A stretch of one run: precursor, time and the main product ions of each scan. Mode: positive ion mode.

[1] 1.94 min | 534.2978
m/z 184.072 <6>, 474.264 <9>, 475.220 <5>, 475.267 <30>, 482.359 <100>, 517.257 <6>, 534.298 <34>.

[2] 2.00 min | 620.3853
m/z 184.073 <59>, 530.361 <18>, 548.311 <7>, 548.370 <100>, 620.389 <43>.

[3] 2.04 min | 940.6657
m/z 473.264 <8>, 531.387 <27>, 532.337 <100>, 940.661 <38>.

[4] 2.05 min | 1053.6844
m/z 473.264 <3>, 522.354 <20>, 523.358 <16>, 532.336 <28>, 544.337 <7>, 940.659 <7>, 1053.685 <100>.

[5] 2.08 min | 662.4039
m/z 132.113 <4>, 132.138 <5>, 184.072 <28>, 487.357 <13>, 503.247 <4>, 503.333 <100>, 645.349 <5>, 662.402 <96>.

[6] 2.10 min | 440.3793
m/z 223.050 <11>, 239.149 <13>, 240.152 <16>, 241.155 <21>, 271.203 <10>, 321.026 <19>, 377.091 <28>, 423.356 <14>, 433.153 <100>, 440.383 <33>.

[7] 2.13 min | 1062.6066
m/z 473.264 <6>, 531.364 <6>, 532.337 <100>, 554.258 <5>, 589.327 <13>, 599.309 <4>, 599.388 <12>, 1062.607 <31>.

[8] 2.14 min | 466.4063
m/z 133.086 <7>, 151.096 <5>, 177.109 <5>, 195.121 <100>, 239.149 <14>, 377.326 <88>, 394.352 <42>, 466.410 <58>.

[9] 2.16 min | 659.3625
m/z 119.086 <67>, 129.102 <17>, 133.064 <23>, 184.073 <13>, 263.127 <58>, 397.200 <12>, 411.176 <12>, 531.274 <100>, 548.368 <18>, 659.371 <17>.

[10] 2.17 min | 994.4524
m/z 377.090 <15>, 433.153 <32>, 489.214 <100>, 506.242 <33>, 865.301 <10>, 921.366 <8>, 977.423 <7>, 994.453 <38>.

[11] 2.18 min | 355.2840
m/z 161.129 <5>, 245.226 <13>, 263.234 <20>, 265.264 <4>, 295.193 <13>, 313.204 <36>, 331.215 <39>, 337.272 <13>, 345.230 <3>, 355.279 <100>.

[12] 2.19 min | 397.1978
m/z 119.085 <16>, 313.198 <6>, 314.208 <5>, 321.028 <5>, 331.216 <10>, 332.219 <6>, 355.280 <9>, 377.092 <12>, 377.265 <100>, 397.198 <8>.

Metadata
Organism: Mus musculus
Study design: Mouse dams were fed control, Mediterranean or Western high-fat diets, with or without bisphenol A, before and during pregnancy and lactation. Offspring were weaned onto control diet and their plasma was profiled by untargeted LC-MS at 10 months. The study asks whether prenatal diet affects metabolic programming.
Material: plasma
Treatment: maternal control diet plus BPA
Time: 10 months
Project: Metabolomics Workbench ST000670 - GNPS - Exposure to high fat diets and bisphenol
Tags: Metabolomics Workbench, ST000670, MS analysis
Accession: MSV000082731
